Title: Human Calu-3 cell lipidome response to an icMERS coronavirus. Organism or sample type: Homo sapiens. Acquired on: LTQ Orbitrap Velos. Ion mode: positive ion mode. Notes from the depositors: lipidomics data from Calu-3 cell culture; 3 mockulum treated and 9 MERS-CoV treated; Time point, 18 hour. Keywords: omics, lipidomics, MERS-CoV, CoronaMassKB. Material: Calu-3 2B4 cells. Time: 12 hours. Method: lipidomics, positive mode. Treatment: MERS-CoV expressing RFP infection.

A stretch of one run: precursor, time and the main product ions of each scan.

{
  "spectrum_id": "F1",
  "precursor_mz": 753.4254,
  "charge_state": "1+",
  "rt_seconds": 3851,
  "mz_array": [379.4330, 361.4479, 340.0599, 736.4912, 735.6839],
  "intensity_array": [100, 37, 23, 21, 8]
}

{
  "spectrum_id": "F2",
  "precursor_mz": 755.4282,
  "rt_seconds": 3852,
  "mz_array": [379.4020, 381.3974, 738.2957, 380.4385, 361.4105, 362.4182, 342.0650, 340.0936, 695.4957, 341.1826, 696.5928, 736.7363],
  "intensity_array": [100, 79, 64, 58, 36, 25, 24, 20, 16, 13, 10, 6]
}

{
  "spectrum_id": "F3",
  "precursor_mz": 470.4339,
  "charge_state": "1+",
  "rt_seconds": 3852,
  "mz_array": [470.5018, 469.4863],
  "intensity_array": [100, 11]
}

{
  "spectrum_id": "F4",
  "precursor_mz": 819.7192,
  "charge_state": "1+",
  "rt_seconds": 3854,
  "mz_array": [184.0143, 185.0292, 801.8419, 186.0045],
  "intensity_array": [100, 28, 11, 9]
}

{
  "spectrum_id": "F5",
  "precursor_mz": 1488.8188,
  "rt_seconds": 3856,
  "mz_array": [1428.9449, 544.4026, 1453.4170, 870.3654, 384.1561, 497.5004, 1264.0432, 876.6078, 1472.2271, 1342.8295, 1189.2391, 1070.9010, 873.4823, 880.9299, 848.6565, 958.9332, 1316.8846, 924.9415, 1025.1741, 913.7557, 1452.0712, 671.4853, 966.7001, 1445.2858],
  "intensity_array": [100, 67, 66, 60, 59, 57, 53, 53, 51, 38, 33, 30, 30, 29, 25, 24, 24, 22, 21, 16, 14, 13, 12, 12]
}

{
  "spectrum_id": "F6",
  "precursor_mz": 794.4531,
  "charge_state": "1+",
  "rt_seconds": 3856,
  "mz_array": [735.5981, 751.6253, 183.9860, 653.5713, 669.6391, 734.8173, 776.9304, 670.7102, 750.9368, 611.6249, 647.6721, 495.5166],
  "intensity_array": [100, 75, 33, 21, 11, 11, 6, 5, 5, 5, 5, 4]
}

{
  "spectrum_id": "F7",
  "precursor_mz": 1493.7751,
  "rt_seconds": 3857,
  "mz_array": [891.7133, 873.5592, 893.5514, 1476.0803, 878.1508, 895.5557, 1477.3301, 746.8700, 1434.5615, 875.5641, 921.6296, 896.6398, 647.6426, 847.8246, 802.5658, 1462.2394, 751.7952, 1449.8716, 706.7183, 727.7206, 625.6449, 870.6335, 1255.2302, 773.7161, 1131.0261, 760.8357, 1162.7151, 1321.9082, 829.9153, 337.2079, 902.7030, 1371.0510, 504.3881, 910.0608, 1299.9598, 641.6161],
  "intensity_array": [100, 94, 81, 75, 56, 51, 50, 49, 49, 48, 43, 40, 34, 33, 32, 32, 31, 30, 30, 29, 28, 26, 26, 25, 23, 23, 22, 22, 21, 18, 17, 17, 16, 14, 14, 13]
}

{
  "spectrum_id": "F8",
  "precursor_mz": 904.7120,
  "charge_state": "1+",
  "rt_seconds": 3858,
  "mz_array": [183.9221, 844.6426, 845.6790, 592.4893, 763.8089, 843.7575, 886.7843, 887.7244, 822.6633],
  "intensity_array": [100, 25, 12, 10, 7, 5, 5, 4, 4]
}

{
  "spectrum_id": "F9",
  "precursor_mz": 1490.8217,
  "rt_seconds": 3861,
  "mz_array": [873.6053, 899.5948, 1262.5209, 1447.4594, 1448.5649, 856.8319, 1359.2721, 1455.6025, 780.0632, 1431.0369, 1432.1302, 955.7869, 823.5974, 1210.5464, 663.8728, 1473.4525, 772.8036, 743.6245, 1180.3340, 704.9706, 780.7665, 875.8914],
  "intensity_array": [100, 82, 75, 72, 63, 56, 55, 51, 49, 44, 42, 40, 39, 31, 30, 26, 25, 21, 20, 15, 14, 14]
}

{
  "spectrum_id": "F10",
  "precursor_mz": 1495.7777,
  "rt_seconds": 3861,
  "mz_array": [1478.1722, 873.6434, 923.6615, 847.6877, 897.6476, 1437.3363, 896.4446, 876.6082, 871.6093, 720.6505, 892.6415, 1408.4100, 899.5913, 934.6139, 1379.9009, 1324.0006, 734.8987, 1452.3029, 1140.0168, 1265.2037, 1418.2986, 1308.2283, 893.7856, 623.7736, 1469.3104, 984.8750, 1433.4877, 649.6353, 762.8974, 851.3195, 895.5292, 573.3386, 1436.0020, 877.9047, 1348.7092, 874.7190],
  "intensity_array": [100, 95, 48, 31, 30, 29, 23, 23, 22, 21, 21, 20, 18, 18, 17, 16, 16, 15, 15, 15, 14, 14, 14, 13, 13, 13, 13, 12, 11, 10, 10, 10, 10, 10, 9, 9]
}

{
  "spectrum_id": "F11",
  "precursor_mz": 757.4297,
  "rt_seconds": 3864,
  "mz_array": [697.7621, 739.8331, 740.5939, 739.0130, 342.0124, 698.6851, 364.4169, 574.6725, 393.4834, 423.4447, 699.7701, 383.6596, 341.1357, 390.4636, 721.7622, 636.7189, 632.7589, 184.1084, 615.8344, 510.5546, 573.5840, 266.2378, 633.7938, 340.1067, 659.5779, 672.8416, 528.1570, 603.5770, 294.2791, 420.4678, 580.7147, 281.1255, 689.8979, 391.4009, 185.1027, 415.1501],
  "intensity_array": [100, 79, 36, 34, 32, 30, 26, 20, 20, 18, 15, 15, 13, 12, 12, 11, 10, 9, 9, 9, 9, 8, 8, 8, 8, 7, 7, 7, 7, 7, 7, 7, 7, 6, 6, 5]
}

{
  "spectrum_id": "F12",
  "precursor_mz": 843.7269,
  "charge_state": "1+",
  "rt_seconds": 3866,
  "mz_array": [183.9895, 825.7539, 843.7215, 783.7028, 784.6746, 719.7020],
  "intensity_array": [100, 14, 12, 8, 7, 5]
}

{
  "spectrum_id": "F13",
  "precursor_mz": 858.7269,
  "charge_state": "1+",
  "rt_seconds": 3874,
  "mz_array": [815.6520, 840.7750, 474.4299, 717.7437, 184.0141, 798.7222, 673.7211, 799.6603, 659.7726, 771.7037, 735.8083, 496.4978, 816.7133, 841.6957, 800.7632, 696.8680, 385.3576],
  "intensity_array": [100, 35, 22, 17, 13, 12, 12, 12, 11, 9, 8, 7, 7, 5, 5, 5, 5]
}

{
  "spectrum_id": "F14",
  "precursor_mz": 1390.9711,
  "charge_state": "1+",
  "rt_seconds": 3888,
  "mz_array": [817.6194, 871.5879, 853.6252, 799.5623, 845.4843, 1374.4386, 825.6202, 843.6014, 521.5177, 1373.7035, 818.7324, 846.8033, 1364.5679, 1368.2421, 1331.6340, 1138.0671, 1276.6902, 1332.4587, 901.7941, 687.4274, 872.6514, 1362.1355, 824.1198, 897.4539, 880.8124, 575.5726, 1309.9679, 311.1502, 1212.4010, 1129.9706, 815.3812, 930.0214, 679.4502, 827.5532, 1244.3892, 763.7365],
  "intensity_array": [100, 77, 66, 47, 45, 41, 39, 31, 24, 21, 18, 17, 15, 15, 15, 14, 14, 14, 13, 13, 13, 11, 11, 11, 10, 10, 10, 9, 9, 9, 9, 9, 9, 9, 9, 9]
}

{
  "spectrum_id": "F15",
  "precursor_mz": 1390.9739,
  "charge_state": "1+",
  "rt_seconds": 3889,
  "mz_array": [1373.2517, 1372.3408, 817.5697, 853.5029, 871.6311, 845.5447, 1332.9393, 799.6194, 827.4565, 727.6656, 1305.9485, 830.6429, 851.8951, 728.6932, 1355.1414, 1374.7526, 926.8745, 1331.2684, 1346.1672, 880.9493, 686.5228, 782.6957, 879.1907, 640.3732, 838.1885, 1358.9421, 1303.5254, 1035.1918, 1042.2864, 1237.1508, 1052.8862, 1361.5110, 1157.5796, 1216.3127, 825.5349, 626.6111],
  "intensity_array": [100, 58, 47, 46, 42, 40, 38, 34, 33, 30, 28, 28, 26, 26, 26, 25, 23, 22, 20, 19, 19, 19, 17, 17, 16, 16, 16, 16, 16, 16, 15, 15, 15, 14, 14, 14]
}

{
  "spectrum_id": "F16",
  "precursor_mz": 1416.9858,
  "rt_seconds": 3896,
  "mz_array": [843.5323, 871.5842, 897.6254, 825.5513, 853.5289, 1399.1951, 817.5574, 547.5831, 869.5541, 879.3284, 1360.8037, 851.5492, 717.7506, 845.5802, 1331.6011, 824.8940, 1389.1334, 852.5691, 601.5677, 827.5898, 792.0829, 1305.6057, 826.4232, 1382.1688, 1397.8982, 1069.4725, 1257.4677, 1381.0061, 759.2386, 799.5227, 1332.6221, 1359.9222, 1357.3273, 1202.5204, 1323.2090, 811.8380],
  "intensity_array": [100, 86, 44, 44, 43, 31, 30, 18, 18, 16, 16, 15, 11, 11, 10, 9, 8, 8, 8, 8, 8, 7, 6, 6, 6, 5, 5, 5, 5, 5, 5, 5, 5, 5, 5, 5]
}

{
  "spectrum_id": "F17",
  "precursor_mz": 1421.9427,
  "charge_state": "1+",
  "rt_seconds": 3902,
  "mz_array": [847.5774, 849.5901, 875.5903, 821.5348, 575.6036, 573.5901, 601.6242, 547.5571, 848.9421, 873.6053, 831.6261, 829.5281],
  "intensity_array": [100, 92, 68, 54, 37, 35, 22, 22, 6, 5, 5, 4]
}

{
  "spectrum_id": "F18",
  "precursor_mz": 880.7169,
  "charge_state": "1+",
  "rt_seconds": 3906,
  "mz_array": [880.7222, 184.0736, 185.0773],
  "intensity_array": [100, 29, 3]
}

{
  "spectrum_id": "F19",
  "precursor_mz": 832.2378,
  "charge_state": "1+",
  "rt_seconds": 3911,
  "mz_array": [355.0703, 221.0847, 281.0515, 184.0735, 299.0618, 149.0450, 341.0181, 415.0373, 285.0100, 359.0289, 225.0431, 239.0953, 400.9847, 266.9992, 147.0658, 344.9770, 429.0895, 326.9663, 207.0325, 185.0771],
  "intensity_array": [100, 47, 45, 40, 30, 27, 24, 23, 17, 16, 15, 13, 11, 11, 9, 6, 6, 6, 5, 5]
}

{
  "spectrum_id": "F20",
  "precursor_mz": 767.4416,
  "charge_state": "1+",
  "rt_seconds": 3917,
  "mz_array": [393.4030, 375.4221, 707.5896, 669.6263, 749.8813, 647.7952, 708.6364, 340.0141, 750.5394, 642.6420, 668.6606, 183.9955, 620.6880, 626.6958, 646.7324, 748.8594, 625.6099, 711.6638, 643.6357],
  "intensity_array": [100, 44, 30, 24, 22, 20, 19, 18, 14, 10, 10, 10, 10, 9, 7, 6, 5, 4, 4]
}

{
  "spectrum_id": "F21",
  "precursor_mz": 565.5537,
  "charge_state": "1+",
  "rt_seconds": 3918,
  "mz_array": [309.3031, 297.2766, 291.3006, 253.2329, 547.5950, 281.2575, 183.1217, 169.0684, 197.1400, 141.0770, 155.0912, 239.2088, 113.0458, 127.0216, 546.6835, 537.6672, 536.7042, 548.5717, 211.1800, 299.2908, 257.1955, 505.5126, 327.3666, 310.3527, 137.1274, 282.2638, 123.0089, 151.1311, 193.2264],
  "intensity_array": [100, 45, 40, 32, 32, 27, 25, 21, 19, 17, 16, 14, 13, 13, 13, 11, 10, 9, 9, 9, 8, 6, 6, 6, 6, 5, 5, 4, 4]
}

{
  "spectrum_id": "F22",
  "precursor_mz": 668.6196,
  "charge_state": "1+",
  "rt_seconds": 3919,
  "mz_array": [650.6454, 284.2950, 266.2845, 651.6502, 632.6347, 384.3840, 254.2845, 95.0854],
  "intensity_array": [100, 52, 39, 15, 13, 10, 5, 5]
}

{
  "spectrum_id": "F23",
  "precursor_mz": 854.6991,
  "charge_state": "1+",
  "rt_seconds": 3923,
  "mz_array": [183.9996, 713.7512, 795.7637, 794.7564, 674.7767, 673.8226],
  "intensity_array": [100, 45, 25, 20, 9, 9]
}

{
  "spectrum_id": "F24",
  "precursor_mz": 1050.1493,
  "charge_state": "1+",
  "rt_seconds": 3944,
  "mz_array": [525.5801, 526.5833, 524.5773, 527.5868],
  "intensity_array": [100, 57, 50, 5]
}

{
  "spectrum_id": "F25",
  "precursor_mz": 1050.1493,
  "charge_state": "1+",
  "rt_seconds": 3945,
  "mz_array": [525.7999, 525.0300, 526.6178],
  "intensity_array": [100, 94, 44]
}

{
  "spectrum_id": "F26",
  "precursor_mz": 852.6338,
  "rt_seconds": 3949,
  "mz_array": [809.6732, 711.7356, 792.7206, 793.6894, 183.9848, 729.7493, 689.7261],
  "intensity_array": [100, 53, 11, 9, 6, 5, 4]
}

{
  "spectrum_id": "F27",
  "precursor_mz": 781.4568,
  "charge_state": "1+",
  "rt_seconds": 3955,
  "mz_array": [407.4670, 389.4461, 340.0273, 764.5425, 763.8613],
  "intensity_array": [100, 45, 19, 14, 7]
}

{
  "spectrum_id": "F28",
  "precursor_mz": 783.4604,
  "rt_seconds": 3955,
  "mz_array": [146.9819, 599.5013, 184.0734, 600.5041, 723.4915, 724.4967, 577.5178, 578.5208, 582.1105, 614.4796, 340.0031, 738.0030, 673.3025, 107.0581, 598.7657, 682.4796, 109.0050, 349.9906, 501.4396, 249.9757],
  "intensity_array": [100, 81, 58, 51, 49, 33, 32, 28, 5, 5, 5, 5, 5, 5, 5, 4, 4, 4, 4, 4]
}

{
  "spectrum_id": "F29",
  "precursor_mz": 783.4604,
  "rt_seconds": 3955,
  "mz_array": [723.6090, 724.6017, 407.4750, 409.4830, 599.6195, 389.4650, 391.4655, 390.4557, 600.6388, 766.6031, 765.6831, 184.0870, 764.8513, 342.0444, 340.0714, 341.0367],
  "intensity_array": [100, 48, 28, 21, 18, 17, 10, 10, 10, 9, 7, 7, 6, 6, 6, 4]
}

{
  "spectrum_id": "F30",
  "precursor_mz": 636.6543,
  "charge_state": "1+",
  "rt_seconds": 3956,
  "mz_array": [618.7426, 617.8680, 267.2628, 266.2713, 268.2525, 369.4335, 285.2898, 284.2917],
  "intensity_array": [100, 50, 25, 20, 7, 6, 5, 4]
}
